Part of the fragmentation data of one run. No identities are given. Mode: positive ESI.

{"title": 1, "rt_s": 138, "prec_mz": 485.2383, "mz": [59.0617,80.9488,301.1513,324.3259,344.3144,349.2072,403.2703,427.2823,427.3871,450.3470,468.3376,483.7170,485.2431], "intensity": [1,4,1,7,1,1,1,21,5,1,1,1,100]}

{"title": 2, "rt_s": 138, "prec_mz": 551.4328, "mz": [295.1939,313.2117,469.3039,491.2744,551.4336], "intensity": [100,2,4,3,99]}

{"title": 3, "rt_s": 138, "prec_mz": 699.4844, "mz": [369.2102,443.2465,516.3790,579.5422,601.5117,639.2789,639.3557,639.4211,639.4414,639.4703,640.3446,682.4760,699.4832], "intensity": [34,13,1,1,1,1,1,1,2,2,1,2,100]}

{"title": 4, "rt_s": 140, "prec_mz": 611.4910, "mz": [149.0224,184.0712,295.1941,296.1938,301.1364,333.1666,333.2758,355.2072,355.2305,426.3261,506.3669,524.3679,526.2945,551.4338,553.3030,593.3521,593.4011], "intensity": [3,4,84,4,3,2,8,4,3,2,2,40,3,100,3,2,6]}

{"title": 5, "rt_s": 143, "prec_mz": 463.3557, "mz": [59.0622,88.1117,286.2419,301.1387,342.0125,403.2107,403.2624,428.3123,446.1153,463.3591], "intensity": [12,7,2,2,1,59,1,3,2,100]}

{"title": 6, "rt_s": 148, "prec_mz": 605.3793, "mz": [301.1400,321.2089,322.2134,323.2142,327.2254,542.2527,544.1893,588.3741], "intensity": [54,36,56,45,100,3,10,2]}

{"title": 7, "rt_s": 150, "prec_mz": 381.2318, "mz": [271.2408,289.2504,321.2094,363.2910,381.2342], "intensity": [3,8,100,4,10]}

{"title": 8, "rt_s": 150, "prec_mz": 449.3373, "mz": [59.0620,69.0676,121.0978,123.1175,170.1195,171.1557,313.2645,345.2283,348.1823,348.2942,376.3291,389.2242,389.2427,396.3567,413.3124,431.2840,432.3134,432.3399], "intensity": [100,4,5,15,9,9,3,6,21,9,29,15,18,3,3,42,14,7]}

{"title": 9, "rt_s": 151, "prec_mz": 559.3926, "mz": [59.0619,113.0609,281.1053,299.1346,411.3106,412.3140,426.3257], "intensity": [100,9,15,10,30,27,6]}

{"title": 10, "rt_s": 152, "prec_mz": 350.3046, "mz": [57.0741,71.0865,72.0910,89.0586,95.0844,109.0971,123.1201,135.1179,151.0963,221.1496,239.2370,240.2319,240.2471,241.2405,313.2717,314.2726,314.2865,315.1685,315.2800,332.2822,333.2891,350.3067], "intensity": [1,1,1,1,1,1,1,1,2,1,1,1,2,3,4,2,1,2,26,1,26,100]}

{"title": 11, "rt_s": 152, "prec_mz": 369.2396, "mz": [59.0589,69.0706,88.1142,97.0980,127.0835,145.0995,149.0276,279.1210,295.1939,301.1426,309.2004,310.2769,319.2626,324.3176,324.3391,327.0768,334.2842,337.2559,351.2818,351.3011,352.3086,369.2430], "intensity": [7,3,4,3,4,3,3,6,38,3,12,7,3,4,3,13,3,6,6,13,6,100]}

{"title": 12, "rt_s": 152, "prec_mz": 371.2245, "mz": [59.0621,73.0513,88.1131,101.0242,111.0441,129.0522,181.0567,209.0819,223.1006,233.0835,233.1028,309.2696,310.3071,311.2567,336.3031,336.3247,353.2953,354.2439,354.2997,354.3232,355.0639,371.2243], "intensity": [11,1,1,1,1,3,1,1,1,1,1,1,3,2,1,1,2,1,2,1,1,100]}

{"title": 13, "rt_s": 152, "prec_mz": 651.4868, "mz": [184.0709,295.1942,320.1960,321.2112,369.2289,510.3729,591.4696,633.4564,649.4240,651.4850], "intensity": [1,14,1,11,2,1,1,1,1,100]}

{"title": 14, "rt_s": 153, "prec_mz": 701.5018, "mz": [184.0725,371.1706,371.2240,419.2596,660.2510,660.2892,701.4963], "intensity": [1,1,54,1,1,5,100]}

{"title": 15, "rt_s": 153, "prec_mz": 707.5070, "mz": [184.0746,261.0424,327.2201,377.1240,377.2440,403.2984,429.2615,429.2835,587.4957,625.4384,647.1829,647.3682,707.5035], "intensity": [1,3,4,5,55,1,1,2,1,3,2,5,100]}

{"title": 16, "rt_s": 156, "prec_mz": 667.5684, "mz": [337.2909,552.5055,667.5657], "intensity": [100,11,28]}

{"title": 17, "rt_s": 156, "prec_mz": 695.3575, "mz": [59.0629,353.2652,365.1423,365.2559,579.5208,579.5506,580.5355,635.4126,635.4646,635.5076,677.4570,678.4418,695.3577], "intensity": [5,1,1,2,1,1,35,2,1,4,1,2,100]}

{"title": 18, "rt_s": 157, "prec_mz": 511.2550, "mz": [59.0649,184.0748,213.0152,293.1884,293.2065,325.2181,353.2659,377.1930,377.2093,451.2331,476.2258,476.2910,493.3297,494.2326,494.4324,511.2536], "intensity": [3,2,5,2,5,3,5,14,8,100,6,3,3,6,2,44]}

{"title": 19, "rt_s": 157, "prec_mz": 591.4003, "mz": [59.0631,260.9658,295.1513,301.1428,344.9026,426.3467,487.2124,511.2553,531.2022,533.3510,533.3911,573.4210,589.4666,591.4028], "intensity": [6,2,2,3,2,5,2,2,3,61,1,4,2,100]}

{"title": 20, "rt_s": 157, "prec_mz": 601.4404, "mz": [59.0650,87.0468,101.1137,133.0844,177.1100,221.1382,271.0468,301.1441,323.1635,415.2569,416.2535,426.3251,440.3556,484.4095,541.1768,541.2671,583.2531,583.2821,584.4058,592.9189,593.4146,601.4478], "intensity": [2,1,1,9,3,1,2,6,3,6,6,4,1,2,2,1,4,7,2,6,3,100]}

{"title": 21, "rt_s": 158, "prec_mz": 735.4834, "mz": [295.1922,351.2179,353.2687,369.2338,387.2427,405.2125,457.2745,461.2607,550.4871,607.4177,607.4628,625.4622,625.4831,662.4092,662.4448,673.4489,673.4880,675.4301,675.4809,699.4684,699.5140,735.4886], "intensity": [13,1,2,6,6,6,1,1,2,1,8,6,4,1,3,1,3,1,3,2,16,100]}

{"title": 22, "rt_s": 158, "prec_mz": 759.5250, "mz": [295.1945,369.2317,387.2403,429.2516,607.4605,625.4760,699.5047,759.5258], "intensity": [20,6,5,77,6,8,31,100]}

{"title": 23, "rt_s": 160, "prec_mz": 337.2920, "mz": [59.0623,99.0623,263.2553,279.0918,319.2791,337.2913], "intensity": [34,1,1,1,1,100]}

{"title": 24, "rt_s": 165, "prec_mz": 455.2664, "mz": [321.2095,395.2455,455.2667], "intensity": [100,21,78]}

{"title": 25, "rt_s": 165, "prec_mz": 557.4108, "mz": [59.0619,89.0616,133.0869,177.1138,279.0882,279.1736,301.1418,341.7782,371.2264,372.2330,378.3206,379.1638,428.2559,453.2000,497.2203,497.2603,498.2711,499.2840,539.4044,540.4075,540.4337,548.9038], "intensity": [18,23,43,34,31,13,25,16,31,52,16,12,17,12,13,18,14,38,17,14,19,100]}

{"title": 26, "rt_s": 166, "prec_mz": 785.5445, "mz": [295.1904,309.2748,310.2803,321.2082,395.2492,429.2486,429.2937,429.4373,455.2663,633.4805,725.5206,768.5514], "intensity": [2,6,6,6,4,3,100,2,13,4,6,5]}

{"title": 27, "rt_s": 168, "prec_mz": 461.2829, "mz": [104.9928,327.2198,378.0856,379.2824,401.2629,461.2811], "intensity": [6,3,3,100,9,58]}

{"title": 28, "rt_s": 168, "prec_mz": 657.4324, "mz": [301.1406,379.2808], "intensity": [100,17]}

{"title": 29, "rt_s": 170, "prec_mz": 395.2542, "mz": [59.0619,109.1023,123.1186,161.0988,189.0932,191.1069,203.1115,238.9814,243.1504,285.1892,321.2112,335.2291,337.2193,345.2809,351.2706,377.1820,377.3510,378.2542,378.2699,378.3095,378.3479,395.2600], "intensity": [1,1,1,2,4,1,1,2,1,1,20,2,1,1,1,1,3,2,7,1,1,100]}

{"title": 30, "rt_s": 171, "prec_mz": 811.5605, "mz": [321.2106,377.2326,395.2469,413.2693,453.8259,455.2661,659.4938,719.5253,751.5336,794.5412,811.5504], "intensity": [28,2,17,2,1,69,10,2,10,2,100]}

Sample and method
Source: Mus musculus
Sample: treatment: adipocyte conditioned medium, palmitate + oleate; material: macrophages; method: QTOF positive mode; genotype: RAGE knockout
Dataset: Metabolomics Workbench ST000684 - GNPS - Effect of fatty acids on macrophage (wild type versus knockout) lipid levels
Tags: Metabolomics Workbench, ST000684, MS analysis
